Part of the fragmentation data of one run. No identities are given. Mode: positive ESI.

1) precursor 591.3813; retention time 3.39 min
87.0474 -- 8.0 / 89.0630 -- 72.4 / 131.0770 -- 5.3 / 133.0908 -- 100.0 / 134.0940 -- 8.1 / 177.1189 -- 27.2 / 221.1460 -- 6.7 / 267.1686 -- 8.3 / 275.1020 -- 5.5 / 337.1159 -- 5.3

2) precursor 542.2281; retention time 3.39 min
106.0690 -- 100.0 / 148.0823 -- 52.6 / 160.0489 -- 41.5 / 176.0777 -- 41.9 / 193.1050 -- 64.1 / 201.0740 -- 44.2 / 259.0838 -- 25.4 / 267.1673 -- 48.6 / 279.1241 -- 34.0 / 333.1019 -- 93.7

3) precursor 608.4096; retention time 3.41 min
87.0476 -- 4.5 / 89.0637 -- 44.4 / 133.0908 -- 64.6 / 177.1196 -- 25.7 / 221.1472 -- 4.6 / 267.1669 -- 100.0 / 268.1708 -- 11.7 / 365.1515 -- 15.9 / 591.3811 -- 10.2 / 608.4098 -- 4.3

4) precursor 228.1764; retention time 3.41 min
93.0737 -- 31.4 / 95.0901 -- 38.0 / 107.0895 -- 36.9 / 109.1058 -- 100.0 / 121.1066 -- 28.6 / 123.0851 -- 73.4 / 125.1002 -- 27.4 / 133.1062 -- 52.3 / 149.1383 -- 33.7 / 151.1183 -- 66.9

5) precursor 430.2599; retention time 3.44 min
84.0848 -- 4.1 / 102.0950 -- 4.5 / 115.0432 -- 12.7 / 123.1211 -- 17.1 / 159.0714 -- 33.0 / 176.0985 -- 4.5 / 216.1312 -- 100.0 / 217.1343 -- 11.3 / 242.1484 -- 5.3 / 430.2605 -- 12.1

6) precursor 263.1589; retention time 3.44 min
81.0725 -- 10.9 / 83.0893 -- 25.7 / 97.1052 -- 54.3 / 107.0899 -- 26.9 / 125.1006 -- 100.0 / 135.0860 -- 9.6 / 171.1089 -- 29.1 / 189.1183 -- 35.4 / 227.1364 -- 23.9 / 245.1487 -- 10.2

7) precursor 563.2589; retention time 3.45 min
245.0783 -- 17.6 / 247.1036 -- 22.4 / 263.0896 -- 20.2 / 285.1424 -- 5.4 / 301.1076 -- 37.7 / 302.1119 -- 7.5 / 319.1187 -- 100.0 / 320.1215 -- 15.6 / 337.1170 -- 19.4 / 563.2585 -- 5.6

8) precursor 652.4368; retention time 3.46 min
89.0636 -- 46.5 / 133.0908 -- 83.3 / 134.0935 -- 6.3 / 177.1187 -- 37.2 / 221.1467 -- 8.1 / 337.1175 -- 100.0 / 338.1211 -- 17.2 / 635.4099 -- 18.6 / 636.4127 -- 5.2 / 652.4362 -- 10.1

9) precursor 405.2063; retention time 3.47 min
131.0566 -- 3.5 / 131.0923 -- 3.3 / 133.0696 -- 4.8 / 161.0655 -- 7.1 / 163.0818 -- 10.6 / 167.0767 -- 100.0 / 168.0796 -- 11.6 / 181.0902 -- 4.7 / 193.0947 -- 11.0 / 219.1115 -- 3.6

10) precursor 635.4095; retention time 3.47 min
87.0494 -- 5.5 / 89.0630 -- 65.6 / 90.0654 -- 5.6 / 133.0907 -- 100.0 / 177.1195 -- 36.3 / 291.1316 -- 8.7 / 321.1470 -- 11.1 / 323.1578 -- 6.3 / 337.1184 -- 11.0 / 365.1468 -- 10.4

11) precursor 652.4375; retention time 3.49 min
89.0633 -- 9.4 / 133.0910 -- 13.6 / 177.1189 -- 7.3 / 337.1180 -- 100.0 / 338.1208 -- 17.1 / 339.1238 -- 4.0 / 635.4093 -- 3.2

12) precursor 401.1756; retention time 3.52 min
167.0766 -- 10.1 / 211.1020 -- 100.0 / 212.1062 -- 11.5 / 217.0941 -- 12.7 / 229.1006 -- 7.5 / 247.1091 -- 8.7 / 249.1039 -- 4.8 / 315.0998 -- 5.8 / 330.1232 -- 5.8 / 383.1788 -- 10.7

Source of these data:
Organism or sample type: Homo sapiens
Instrument: maXis
Preparation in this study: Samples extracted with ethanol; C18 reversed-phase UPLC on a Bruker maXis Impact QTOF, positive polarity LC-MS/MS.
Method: C18 RP-UPLC maXis Impact positive mode
Material: feces
Clinical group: healthy late preterm infant
Keywords: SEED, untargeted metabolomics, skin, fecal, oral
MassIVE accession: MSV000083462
